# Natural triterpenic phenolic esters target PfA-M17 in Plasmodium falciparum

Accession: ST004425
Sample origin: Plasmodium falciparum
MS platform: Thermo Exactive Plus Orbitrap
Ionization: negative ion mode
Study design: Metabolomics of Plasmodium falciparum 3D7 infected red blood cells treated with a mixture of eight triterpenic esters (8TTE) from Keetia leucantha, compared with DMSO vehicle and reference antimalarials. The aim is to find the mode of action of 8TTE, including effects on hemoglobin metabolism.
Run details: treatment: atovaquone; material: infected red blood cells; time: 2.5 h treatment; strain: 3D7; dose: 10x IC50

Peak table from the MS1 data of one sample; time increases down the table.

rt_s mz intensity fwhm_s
1163 388.269 1.0e6 6
1163 351.204 9.5e5 3
1163 336.194 9.2e5 4
1163 508.374 6.8e5 4
1163 409.342 5.8e5 11
1164 288.217 2.6e6 5
1164 352.212 1.0e6 17
1164 391.272 7.6e5 4
1164 324.194 7.2e5 3
1164 301.204 5.8e5 3
1164 325.249 2.0e6 5
1164 333.217 1.0e6 6
1164 439.353 1.0e6 8
1164 322.201 8.7e5 13
1164 382.222 7.7e5 31
1164 250.180 6.3e5 9
1165 609.519 4.6e6 6
1165 608.536 3.5e6 4
1165 432.330 7.8e5 7
1165 480.343 6.6e5 9
1165 592.541 6.2e5 3
1165 627.530 1.9e6 4
1165 647.535 1.2e6 4
1165 720.660 7.4e5 4
1166 415.316 2.6e6 8
1166 668.484 1.9e6 4
1166 723.562 1.4e6 4
1166 649.489 1.1e6 4
1166 721.547 9.3e5 4
1166 688.488 8.9e5 4
1166 607.504 8.2e5 6
1166 576.400 8.2e5 4
1166 683.494 7.7e5 4
1166 656.484 7.4e5 6
1166 716.531 7.1e5 5
1166 387.326 5.4e6 6
1166 386.326 3.2e6 5
1166 363.228 2.2e6 6
1166 473.283 1.8e6 6
1166 611.535 1.3e6 5
1166 624.530 1.2e6 4
1166 402.338 1.1e6 5
1166 555.472 1.0e6 6
1166 719.531 9.6e5 6
1166 543.223 7.8e5 4
1166 553.457 7.2e5 6
1166 664.452 7.1e5 5
1166 610.551 6.4e5 6
1166 485.431 5.9e5 5
1166 723.526 5.2e5 4
1167 313.213 3.6e6 7
1167 694.572 1.5e6 4
1167 652.490 1.4e6 4
1167 362.282 1.3e6 7
1167 690.504 7.3e5 4
1167 429.276 7.0e5 4
1167 537.462 6.7e5 5
1167 681.478 6.7e5 4
1167 623.499 6.2e5 5
1167 557.488 5.3e5 5
1167 667.500 4.5e6 5
1167 357.275 3.5e6 5
1167 356.207 2.9e6 7
1167 320.222 2.7e6 6
1167 373.233 1.9e6 12
1167 782.635 1.8e6 4
1167 543.473 1.2e6 4
1167 634.478 1.2e6 6
1167 665.520 1.2e6 4
1167 665.484 1.0e6 4
1167 579.472 1.0e6 3
1167 403.236 8.6e5 7
1167 472.287 8.4e5 6
1167 597.520 6.9e5 6
1167 583.504 6.0e5 7
1167 707.493 5.8e5 4
1167 408.308 5.8e5 8
1167 614.437 5.4e5 8
1167 739.557 5.3e5 6
1168 260.186 5.2e6 4
1168 294.218 4.4e6 5
1168 329.243 3.1e6 7
1168 593.525 2.6e6 4
1168 408.238 2.0e6 4
1168 527.478 1.7e6 4
1168 568.431 1.7e6 4
1168 716.483 1.7e6 4
1168 681.515 1.3e6 4
1168 474.390 1.2e6 7
1168 662.582 1.0e6 5
1168 663.468 8.1e5 5
1168 269.223 5.9e5 11
1169 295.202 4.4e6 7
1169 290.196 2.3e6 21
1169 367.273 1.0e6 4
1169 483.379 5.5e5 4
1169 435.285 3.0e6 6
1169 325.202 2.6e6 10
1169 703.536 1.7e6 4
1169 450.346 6.0e5 7
1169 691.498 5.8e5 6
1170 336.217 1.5e6 7
1170 354.264 8.3e5 8
1170 263.212 7.9e5 5
1170 355.296 7.4e5 7
1170 636.530 3.4e6 5
1170 371.246 2.1e6 6
1170 359.210 1.1e6 4
1170 384.274 9.1e5 5
1170 526.385 8.0e5 10
1170 431.311 6.6e5 19
1171 335.269 5.4e6 5
1171 323.233 3.0e6 5
1171 634.441 9.8e5 3
1171 395.254 8.2e5 55
1171 336.228 5.5e5 4
1171 451.317 5.5e5 7
1171 536.369 3.0e6 4
1171 609.457 2.9e6 4
1171 280.179 1.5e6 4
1171 424.342 9.1e5 7
1171 552.400 6.4e5 6
1171 606.411 6.0e5 4
1172 566.416 3.2e6 4
1172 355.259 2.5e6 15
1172 294.207 2.2e6 9
1172 620.426 1.8e6 4
1172 590.416 1.1e6 4
1172 336.254 7.4e5 6
1172 295.238 5.4e5 6
1172 662.473 5.3e5 12
1173 286.202 3.2e6 6
1173 300.236 2.9e6 22
1173 409.270 2.1e6 7
1173 349.249 1.6e6 9
1173 316.227 1.3e6 5
1173 565.421 1.1e6 5
1173 441.405 1.1e6 6
1173 644.463 9.9e5 4
1173 622.441 7.5e5 7
1173 537.400 7.3e5 3
1173 265.180 6.6e5 7
1173 562.421 6.0e5 7
1173 258.207 5.4e5 6
1173 633.447 3.0e6 4
1173 318.228 2.3e6 6
1173 360.219 1.9e6 5
1173 661.551 1.5e6 5
1173 555.400 1.3e6 4
1173 597.411 1.2e6 4
1173 422.290 1.2e6 5
1173 404.226 1.2e6 6
1173 591.436 1.1e6 4
1173 648.457 7.1e5 7
1173 270.197 6.6e5 2
1173 318.208 5.4e5 5
1174 370.214 2.5e6 5
1174 618.446 1.0e6 4
1174 294.170 9.9e5 6
1174 592.431 9.5e5 6
1174 403.229 5.6e5 4
1174 385.306 4.5e6 5
1174 567.400 4.3e6 4
1174 279.159 3.9e6 5
1174 265.192 2.2e6 7
1174 525.389 2.0e6 4
1174 604.468 1.4e6 4
1174 535.410 1.3e6 4
1174 598.442 1.1e6 8
1174 527.405 7.9e5 4
1174 649.442 6.9e5 4
1174 427.353 6.3e5 11
1174 515.369 6.2e5 5
1174 470.395 6.2e5 7
1174 564.400 6.1e5 4
1174 582.410 6.1e5 4
1174 608.462 6.1e5 7
1174 596.508 5.7e5 3
1174 494.395 5.6e5 6
1175 350.233 4.3e6 5
1175 568.431 4.3e6 4
1175 619.431 2.9e6 3
1175 374.215 2.2e6 4
1175 579.401 1.5e6 8
1175 569.416 1.5e6 5
1175 410.254 1.4e6 7
1175 386.209 1.1e6 5
1175 580.431 1.1e6 9
1175 636.457 1.1e6 5
1175 330.208 1.1e6 4
1175 400.233 1.0e6 10
1175 285.125 1.0e6 4
1175 495.343 1.0e6 8
1175 497.358 9.5e5 7
1175 620.462 9.3e5 4
1175 373.219 8.8e5 3
1175 624.457 8.3e5 8
1175 343.223 7.9e5 6
1175 357.227 7.6e5 12
1175 553.421 7.6e5 6
1175 606.447 7.0e5 6
1175 298.238 6.6e5 21
1175 274.202 6.5e5 6
1175 552.437 6.4e5 5
1175 621.447 6.0e5 5
1175 364.212 5.8e5 10
1175 550.421 5.7e5 5
1175 565.384 5.4e5 4
1175 346.222 3.6e6 5
1175 539.405 2.4e6 5
1175 322.238 9.3e5 6
1175 622.478 6.3e5 6
1176 332.222 1.8e6 6
1176 314.233 1.7e6 7
1176 304.168 1.1e6 12
1176 316.248 9.2e5 6
1176 549.390 3.3e6 4
1176 358.259 3.1e6 6
1176 335.210 2.9e6 10
1176 334.178 1.2e6 8
1176 638.473 1.1e6 7
1176 413.265 9.7e5 33
1176 361.225 8.0e5 4
1177 316.168 2.5e6 5
1177 293.186 1.9e6 5
1177 306.183 1.5e6 6
1177 347.233 1.1e6 14
1177 392.243 9.7e5 10
1177 341.196 9.2e5 8
1178 551.405 4.9e6 7
1178 411.358 2.2e6 5
1178 403.259 1.5e6 6
1178 464.300 1.4e6 4
1178 447.335 5.9e5 5
1178 329.244 4.1e6 5
1178 401.337 3.8e6 6
1178 429.296 3.2e6 6
1178 326.197 2.6e6 11
1178 593.416 2.4e6 5
1178 384.238 1.6e6 15
1178 389.243 1.4e6 6
1178 594.447 1.2e6 7
1178 507.342 7.9e5 6
1178 331.223 6.4e5 5
1178 436.305 6.4e5 3
1179 382.259 4.5e6 8
1179 521.358 1.8e6 5
1179 581.416 1.8e6 10
1179 577.421 1.5e6 4
1179 589.421 8.5e5 4
1179 357.190 5.6e5 4
1179 370.258 5.6e6 5
1179 372.274 5.4e6 4
1179 278.175 3.9e6 5
1179 509.358 1.8e6 6
1179 386.254 1.4e6 24
1179 424.306 1.3e6 4
1179 704.556 1.3e6 4
1179 575.405 9.5e5 6
1179 477.332 9.3e5 3
1179 692.556 9.1e5 5
1179 573.389 8.1e5 4
1179 561.389 8.1e5 11
1179 489.332 6.3e5 3
1179 350.280 5.9e5 7
1180 473.217 1.7e6 4
1180 338.233 1.6e6 49
1180 306.206 1.0e6 7
1180 283.203 6.4e5 5
1180 607.504 4.7e6 5
1180 354.215 9.1e5 6
1181 595.504 3.9e6 5
1181 626.546 2.7e6 5
1181 409.306 2.3e6 10
1181 290.175 1.3e6 5
1181 373.225 1.2e6 6
1181 611.535 1.1e6 5
1181 664.561 1.1e6 4
1181 389.317 9.8e5 5
1181 662.582 8.8e5 4
1181 510.226 8.1e5 4
1181 680.593 7.4e5 5
1181 696.588 6.2e5 6
1181 479.384 5.3e5 11
1182 432.330 2.8e6 6
1182 597.520 2.5e6 5
1182 439.353 1.9e6 8
1182 593.525 1.3e6 4
1182 402.339 1.2e6 10
1182 636.530 1.1e6 5
1182 585.520 9.1e5 3
1182 576.509 5.7e5 4
1182 649.551 5.6e5 3
1182 675.599 5.4e5 3
1182 334.201 5.2e5 17
1182 252.160 5.2e6 6
1182 431.333 1.5e6 6
1182 386.327 1.1e6 6
1182 555.472 1.1e6 6
1182 408.308 8.5e5 6
1182 485.431 7.8e5 6
1182 573.483 6.5e5 6
1182 678.577 5.8e5 6
1182 553.457 5.7e5 6
1182 636.567 5.2e5 3
1182 640.525 5.2e5 4
1183 403.272 1.6e6 4
1183 362.281 1.5e6 7
1183 640.562 1.3e6 4
1183 357.311 1.1e6 6
1183 625.514 8.6e5 7
1183 329.207 8.1e5 4
1183 349.225 3.7e6 4
1183 627.530 2.1e6 4
1183 313.249 1.8e6 6
1183 328.248 1.7e6 6
1183 321.194 8.8e5 5
1183 577.493 7.4e5 3
1183 438.285 6.0e5 10
1183 345.230 5.8e5 4
1183 286.165 5.2e5 7
1183 610.550 5.2e5 6
1184 310.202 5.4e6 6
1184 373.270 2.6e6 7
1184 351.222 1.1e6 4
1184 343.223 6.9e5 7
1184 337.213 6.5e5 7
1184 265.180 5.4e5 5
1184 311.233 2.9e6 6
1184 339.228 2.5e6 7
1184 285.217 1.6e6 18
1184 290.189 7.2e5 4
1185 314.233 2.3e6 6
1185 343.295 2.1e6 6
1185 421.270 1.5e6 6
1185 375.249 1.1e6 10
1185 319.215 7.5e5 8
1185 346.259 6.6e5 17
1185 371.254 2.6e6 25
1185 608.536 2.4e6 4
1185 373.233 1.6e6 5
1185 480.343 1.1e6 9
1185 663.505 7.1e5 3
1185 338.269 5.8e5 5
1186 317.199 4.1e6 5
1186 484.411 1.4e6 6
1186 342.264 1.2e6 7
1186 450.346 1.1e6 8
1187 351.264 5.4e6 6
1187 281.223 5.1e6 4
1187 313.213 2.1e6 8
1187 365.280 1.3e6 6
1187 401.256 1.2e6 6
1187 508.374 9.6e5 5
1187 350.233 3.4e6 11
1187 474.390 1.3e6 7
1187 372.258 1.1e6 8
1188 334.286 9.5e5 8
1188 279.243 6.3e5 4
1188 324.254 7.4e5 15
1188 440.337 6.5e5 4
1188 458.348 5.6e5 3
1189 410.326 9.0e5 3
1189 337.249 5.2e6 5
1189 341.196 3.0e6 4
1189 345.239 2.9e6 6
1189 283.191 2.3e6 5
1189 492.368 1.5e6 3
1189 306.184 1.3e6 5
1189 292.204 1.3e6 4
1189 336.194 1.0e6 10
1189 427.353 5.8e5 16
1189 415.353 5.7e5 13
1189 441.405 5.5e5 10
1190 256.228 2.9e6 5
1190 369.311 1.2e6 8
1190 661.551 1.1e6 5
1190 407.267 6.3e5 6
1190 431.311 6.0e5 21
1190 272.222 5.3e6 5
1190 265.191 3.7e6 6
1190 422.290 1.8e6 4
1191 405.251 2.0e6 6
1191 561.389 1.0e6 5
1191 372.230 6.8e5 10
1192 438.358 3.2e6 7
1192 313.249 2.7e6 7
1192 365.243 2.5e6 11
1192 308.222 1.6e6 7
1192 325.201 9.1e5 6
1192 439.280 7.4e5 34
1192 369.275 5.0e6 15
1192 503.405 2.5e6 4
1192 501.390 2.5e6 5
1192 487.410 1.8e6 3
1192 379.259 1.3e6 15
1192 512.405 9.0e5 5
1193 600.458 1.6e6 4
1193 295.238 1.4e6 10
1193 388.270 1.3e6 6
